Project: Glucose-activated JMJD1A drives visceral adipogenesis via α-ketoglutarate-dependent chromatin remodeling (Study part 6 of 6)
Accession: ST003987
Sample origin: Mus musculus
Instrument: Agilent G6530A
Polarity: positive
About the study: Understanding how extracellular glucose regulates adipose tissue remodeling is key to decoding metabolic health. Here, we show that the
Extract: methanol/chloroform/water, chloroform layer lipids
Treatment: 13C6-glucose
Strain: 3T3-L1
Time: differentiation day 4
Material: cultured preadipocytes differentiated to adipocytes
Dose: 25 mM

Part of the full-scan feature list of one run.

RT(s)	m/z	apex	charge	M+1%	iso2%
16	171.150	1.5e3	-	-	-
23	204.088	7.7e3	-	-	-
23	186.075	4.5e3	-	-	-
23	405.007	2.7e3	1	14	-
23	138.054	2.2e3	-	-	-
23	608.086	1.8e3	1	19	-
23	144.065	1.7e3	-	-	-
24	293.100	1.3e3	-	-	-
24	168.065	1.2e3	-	-	-
24	666.128	9.6e2	1	24	-
24	263.087	8.6e2	-	-	-
25	235.089	1.6e3	-	-	-
25	247.056	1.0e3	-	-	-
25	219.098	4.6e3	-	-	-
25	189.087	2.2e3	-	-	-
26	308.092	1.3e5	1	7	3
26	220.118	6.1e4	1	6	1
26	196.063	3.6e4	1	6	4
26	503.148	1.8e4	1	12	6
26	664.114	5.5e3	1	20	-
26	179.048	2.4e3	-	-	-
26	335.075	2.2e3	-	-	-
26	202.107	1.4e3	-	-	-
27	342.135	7.6e4	-	-	-
27	258.112	3.4e4	1	6	-
27	327.134	7.8e3	-	-	-
27	149.075	3.0e3	-	-	-
27	305.084	2.1e3	-	-	-
27	332.147	1.8e3	-	-	-
27	134.045	1.6e3	-	-	-
27	328.126	1.4e3	-	-	-
27	173.022	1.2e3	-	-	-
27	198.092	8.3e2	-	-	-
27	147.076	8.5e5	-	-	-
27	130.051	5.4e5	1	3	-
27	132.078	5.3e5	1	3	-
27	101.070	1.1e4	-	-	-
27	182.049	9.0e3	-	-	-
27	120.067	8.9e3	-	-	-
27	102.056	7.3e3	-	-	-
27	110.028	6.5e3	-	-	-
27	116.071	3.5e3	-	-	-
27	272.135	1.8e3	-	-	-
27	104.072	1.6e3	-	-	-
27	229.119	1.4e3	-	-	-
28	183.088	4.7e5	1	3	1
28	165.076	2.3e5	1	4	1
28	129.055	1.3e5	-	-	-
28	111.045	3.6e4	1	6	-
28	162.112	2.1e4	1	6	-
28	126.021	1.5e4	-	-	-
28	118.087	1.5e4	1	5	-
28	234.018	1.4e4	-	-	-
28	169.060	1.3e4	-	-	-
28	218.046	1.2e4	-	-	-
28	200.113	9.2e3	-	-	-
28	182.080	8.4e3	-	-	-
28	204.123	4.5e3	-	-	-
28	117.056	4.0e3	1	8	5
28	116.070	3.8e3	-	-	-
28	146.116	2.8e3	-	-	-
28	114.066	2.7e3	-	-	-
28	395.132	2.1e3	-	-	-
28	103.041	2.1e3	-	-	-
28	411.107	1.9e3	-	-	-
28	136.074	1.8e3	-	-	-
28	100.048	1.5e3	-	-	-
28	151.049	1.5e3	-	-	-
28	236.019	1.4e3	-	-	-
28	150.058	1.2e3	-	-	-
28	265.088	1.1e3	-	-	-
28	202.062	1.0e3	-	-	-
28	346.045	9.0e2	-	-	-
29	205.069	2.1e6	1	4	1
29	170.031	8.0e3	-	-	-
29	154.057	7.1e3	-	-	-
29	185.032	7.0e3	-	-	-
29	387.146	4.6e3	-	-	-
29	136.049	3.5e3	-	-	-
29	280.091	2.4e3	-	-	-
29	296.066	6.5e3	1	10	7
29	140.067	2.8e3	-	-	-
29	207.013	8.4e2	-	-	-
30	221.044	1.2e6	1	3	5
30	156.044	3.2e3	-	-	-
30	200.068	1.9e3	-	-	-
30	222.989	1.6e3	-	-	-
31	243.022	9.9e2	-	-	-
31	104.108	3.9e3	1	7	-
31	122.924	2.7e3	-	-	-
31	258.997	1.0e3	-	-	-
32	137.072	1.5e5	1	5	-
33	184.080	2.5e3	-	-	-
34	132.102	2.5e3	1	10	-
35	170.082	2.8e3	1	13	-
35	232.155	2.2e3	-	-	-
35	170.031	1.7e3	-	-	-
36	120.081	7.0e3	1	11	-
36	449.062	2.7e3	-	-	-
36	195.123	1.7e3	-	-	-
36	160.134	1.1e3	-	-	-
36	166.087	1.2e4	1	9	-
36	188.071	1.9e3	-	-	-
37	250.110	2.0e4	1	7	-
37	233.083	1.2e4	1	8	4
37	308.997	3.6e3	-	-	-
37	271.041	2.8e3	-	-	-
38	156.075	1.7e3	-	-	-
38	175.117	4.2e3	1	7	-
40	135.102	1.0e3	-	-	-
43	147.113	9.2e2	-	-	-
43	399.143	9.1e2	-	-	-
44	411.108	1.4e4	1	12	-
44	410.110	2.5e3	-	-	-
46	413.106	1.2e3	-	-	-
48	171.147	1.5e3	-	-	-
56	247.038	9.9e2	-	-	-
58	601.170	1.3e3	-	-	-
59	202.059	9.6e2	-	-	-
62	394.134	8.6e2	-	-	-
62	427.076	8.8e2	1	22	50
64	419.083	8.6e2	-	-	-
66	437.102	1.1e3	-	-	-
67	393.337	1.0e3	-	-	-
71	224.128	3.0e3	-	-	-
72	223.118	1.2e3	-	-	-
74	171.148	1.4e3	-	-	-
84	163.133	9.5e2	-	-	-
84	130.051	1.5e3	-	-	-
85	395.132	3.3e3	1	18	-
85	387.135	9.4e2	-	-	-
86	373.151	1.0e3	1	22	-
94	207.160	1.8e3	-	-	-
100	130.159	1.1e3	-	-	-
102	171.149	2.5e3	-	-	-
103	252.187	1.5e3	-	-	-
109	364.357	1.0e3	-	-	-
121	364.359	9.4e2	-	-	-
134	223.065	3.5e3	-	-	-
139	194.118	1.2e3	-	-	-
141	252.190	9.3e2	-	-	-
149	171.149	2.5e3	-	-	-
155	279.160	1.4e3	-	-	-
161	195.123	1.3e3	1	15	-
165	400.286	1.1e3	-	-	-
173	625.275	3.9e3	1	33	7
188	252.190	9.3e2	-	-	-
204	249.204	2.0e3	1	17	-
215	393.286	1.4e5	1	14	1
215	376.261	2.0e4	1	17	3
215	421.315	3.3e3	1	32	4
221	625.275	4.6e3	1	32	-
227	248.164	1.4e3	-	-	-
228	171.147	1.9e3	-	-	-
232	609.284	5.0e5	1	27	3
232	1253.525	1.7e3	1	72	44
233	639.289	8.2e3	1	28	6
237	635.295	1.3e3	1	32	-
237	372.255	1.0e3	-	-	-
238	364.356	1.4e3	-	-	-
244	195.123	1.4e3	-	-	-
247	432.236	1.1e3	1	26	-
248	415.211	3.1e3	1	23	5
250	579.269	2.0e3	1	34	-
268	312.325	8.5e2	-	-	-
271	639.289	1.1e4	1	30	6
279	327.076	1.4e3	1	24	-
281	171.149	2.0e3	-	-	-
281	252.187	1.0e3	-	-	-
299	163.076	5.5e4	1	7	-
299	343.154	9.8e3	1	21	2
299	360.179	1.5e3	1	28	-
299	105.034	2.9e3	1	8	-
302	330.209	1.1e3	1	20	-
312	244.264	1.0e3	1	21	-
323	205.086	3.1e3	1	12	-
324	149.023	8.4e3	1	8	-
324	279.159	6.0e3	1	21	-
324	288.288	3.3e3	1	19	-
324	301.216	1.1e3	-	-	-
325	174.041	1.3e3	1	8	12
328	344.225	1.1e3	1	30	-
329	171.148	1.9e3	-	-	-
330	468.306	1.8e3	1	25	-
330	361.220	1.4e3	1	21	-
335	494.322	5.9e3	1	21	-
344	252.187	9.0e2	-	-	-
346	494.323	9.0e3	1	23	4
352	452.277	2.3e3	1	23	-
355	252.189	8.5e2	-	-	-
358	482.323	2.4e3	1	24	-
360	514.377	1.2e3	2	62	-
360	492.364	1.5e3	-	-	-
360	195.122	1.3e3	-	-	-
363	403.236	2.6e5	1	12	1
363	329.159	6.2e4	1	9	2
363	361.221	8.9e3	1	16	4
363	273.097	5.7e3	1	13	3
363	448.290	4.9e3	1	21	5
363	185.082	4.9e3	1	8	-
363	139.003	4.0e3	1	8	-
363	259.154	3.6e3	-	-	-
363	217.035	3.1e3	1	7	-
363	213.074	2.8e3	1	13	-
363	269.139	1.9e3	1	12	-
363	434.274	1.7e3	-	-	-
363	470.349	1.6e3	2	51	-
363	476.287	1.2e3	-	-	-
363	111.009	1.1e3	-	-	-
364	129.020	3.8e3	1	4	-
364	157.013	3.6e3	1	8	-
364	425.213	2.1e3	1	19	-
366	448.333	1.3e3	2	33	-
367	199.170	6.4e3	1	14	-
367	111.118	4.4e3	1	14	-
367	287.220	3.4e3	1	13	-
367	304.246	2.0e3	1	24	-
368	129.101	1.1e3	-	-	-
376	195.123	1.2e3	-	-	-
376	315.172	2.2e3	1	29	-
376	117.070	9.8e2	-	-	-
382	252.187	9.2e2	-	-	-
383	496.342	2.0e5	1	15	2
387	195.123	1.2e3	-	-	-
388	130.159	1.0e3	-	-	-
389	454.291	8.9e3	1	20	4
393	223.095	1.4e3	-	-	-
394	522.355	7.5e3	1	24	5
394	301.216	1.1e3	1	28	-
395	157.013	1.1e3	-	-	-
395	269.140	1.1e3	-	-	-
395	139.003	1.1e3	-	-	-
395	285.242	8.5e2	1	33	-
395	303.253	1.3e3	1	31	-
395	316.320	1.1e3	-	-	-
396	171.151	1.8e3	-	-	-
399	480.308	2.8e3	1	25	-
402	372.255	1.1e3	-	-	-
404	482.359	1.4e3	1	32	-
406	510.354	2.8e3	1	26	-
407	346.292	1.4e3	-	-	-
407	372.285	1.3e3	-	-	-
408	329.268	4.8e3	1	19	-
408	171.147	1.9e3	-	-	-
408	311.257	1.4e3	-	-	-
408	237.220	9.9e2	-	-	-
409	394.347	7.1e3	-	-	-
410	438.297	1.0e4	1	20	11
411	468.306	8.3e2	-	-	-
414	151.098	1.4e3	-	-	-
419	464.312	4.1e3	1	25	7
420	242.283	5.5e3	1	18	2
421	255.232	9.0e2	-	-	-
423	279.158	1.9e3	-	-	-
423	252.187	9.0e2	-	-	-
427	524.374	9.6e4	1	16	2
427	171.150	1.8e3	-	-	-
430	256.263	3.5e3	1	18	-
430	218.101	1.4e3	1	16	-
430	174.041	1.0e3	-	-	-
431	482.321	7.0e3	1	21	6
432	482.325	7.3e3	1	20	6
436	199.131	1.0e3	1	20	-
437	329.268	4.1e3	1	22	-
437	171.148	1.9e3	-	-	-
437	285.222	1.3e3	1	23	-
437	372.288	9.1e2	-	-	-
438	130.159	1.0e3	-	-	-
441	331.282	8.1e3	1	19	-
441	313.272	3.7e3	1	18	-
441	374.307	2.5e3	1	21	-
441	282.279	1.5e3	-	-	-
441	348.308	1.3e3	-	-	-
443	424.261	1.2e3	1	34	17
445	357.300	1.7e3	-	-	-
448	403.228	9.5e2	-	-	-
448	364.359	1.3e3	-	-	-
450	466.329	2.8e3	1	23	16
451	395.349	2.1e3	-	-	-
452	391.340	5.2e3	1	22	5
452	408.367	1.9e3	1	21	-
458	226.182	1.3e3	-	-	-
460	417.355	1.5e3	1	27	-
460	434.382	1.1e3	1	26	-
460	270.279	5.1e3	1	15	-
460	416.335	1.0e3	-	-	-
461	381.299	1.2e3	1	27	-
465	400.286	1.6e3	-	-	-
466	270.316	9.1e3	1	17	2
466	334.330	9.6e2	-	-	-
467	317.305	4.2e3	1	22	3
469	171.148	1.9e3	-	-	-
469	228.195	8.5e2	1	21	-
470	195.123	1.2e3	1	13	-
471	284.295	8.4e3	1	18	-
474	343.321	1.1e3	1	38	-
474	171.151	1.7e3	-	-	-
476	385.346	5.7e3	1	28	-
477	367.335	1.0e4	1	25	4
479	359.316	1.1e3	1	24	-
480	386.270	2.5e3	-	-	-
482	401.339	6.2e3	1	26	6
484	256.264	4.0e3	1	21	-
484	312.325	2.4e3	1	21	-
486	372.256	1.3e3	-	-	-
487	336.324	1.1e3	1	19	-
488	547.470	2.0e4	1	26	5
488	383.315	1.8e3	1	31	-
488	419.371	1.8e3	1	24	-
488	436.398	9.0e2	1	20	-
492	413.265	8.6e2	-	-	-
493	391.288	1.4e6	1	22	2
493	149.024	2.6e5	1	4	-
493	113.132	4.7e4	1	6	-
493	279.159	3.8e4	1	14	2
493	167.034	2.0e4	1	7	1
493	261.149	1.3e4	1	18	-
493	435.322	4.1e3	-	-	-
493	422.326	1.7e3	1	34	-
494	436.339	9.0e3	1	23	4
494	450.356	8.3e2	1	32	-
495	535.469	9.9e2	1	46	-
496	700.571	2.0e3	1	38	9
496	1153.715	2.0e3	1	53	20
496	862.620	8.4e2	1	42	-
498	298.311	1.2e4	1	17	-
498	371.313	2.8e3	1	28	-
498	561.486	4.6e3	1	38	8
498	573.486	1.3e3	1	47	-
500	597.486	5.2e3	1	36	10
500	311.257	1.2e3	1	19	-
500	339.289	1.2e3	-	-	-
501	748.545	1.1e3	1	39	-
502	345.333	1.1e3	1	22	-
504	312.325	2.5e3	1	23	-
504	549.489	3.2e4	1	25	4
504	623.502	3.3e3	1	40	-
504	218.101	1.2e3	-	-	-
505	673.526	1.8e3	1	42	12
506	662.474	1.0e3	1	40	12
506	734.494	8.8e3	1	31	8
507	385.346	1.4e3	1	39	-
508	676.490	7.4e3	1	30	6
508	835.530	8.8e2	1	54	-
509	575.503	6.6e4	1	25	4
510	338.343	5.7e4	1	17	-
510	675.673	1.3e3	1	49	-
511	340.331	1.4e3	1	27	-
511	661.526	8.6e2	-	-	-
512	599.502	2.3e4	1	31	-
512	760.512	4.5e3	1	42	-
512	859.530	2.2e3	1	41	-
513	283.300	9.4e2	-	-	-
514	601.510	1.9e3	-	-	-
514	649.517	9.3e2	1	47	-
514	566.454	8.9e2	1	35	-
515	400.286	1.8e3	-	-	-
516	702.506	3.9e4	1	29	4
516	313.272	9.2e2	1	31	-
516	885.546	3.4e3	1	48	-
516	372.252	9.9e2	-	-	-
517	625.520	3.3e4	1	30	-
518	340.357	3.7e3	1	21	-
518	563.502	2.3e3	1	40	-
519	601.519	4.3e3	-	-	-
519	687.542	1.4e3	1	44	-
520	748.513	2.9e3	1	45	-
520	589.517	2.7e3	1	41	-
520	651.532	8.2e2	1	54	-
521	339.288	3.1e3	1	23	-
521	717.552	2.3e4	1	30	5
521	284.295	9.4e3	1	15	-
522	690.505	9.9e3	1	34	8
523	419.315	1.5e3	1	27	-
524	613.518	2.2e3	1	50	15
524	836.540	8.8e2	-	-	-
524	664.490	8.8e2	1	40	9
525	399.346	1.1e3	-	-	-
526	750.563	1.7e3	1	44	-
527	675.548	6.9e4	1	24	3
527	602.520	1.7e3	-	-	-
528	366.373	2.2e3	1	28	-
529	678.508	7.3e4	1	25	4
529	716.523	7.2e4	1	30	5
530	728.526	1.2e4	1	31	6
530	752.526	1.5e3	1	47	-
530	748.543	9.8e2	1	69	-
531	608.464	1.6e3	1	32	7
531	577.521	4.0e4	1	29	5
533	603.533	2.7e4	1	31	5
535	701.563	2.6e5	1	30	3
535	762.532	2.9e4	1	30	7
537	704.529	1.1e6	1	38	5
537	778.540	8.9e3	1	38	8
537	1408.027	1.9e3	1	87	31
537	776.544	1.4e3	1	52	-
539	627.537	2.5e4	1	33	7
539	887.560	2.0e3	1	51	17
539	463.377	9.4e2	1	36	-
540	788.544	3.0e3	1	40	16
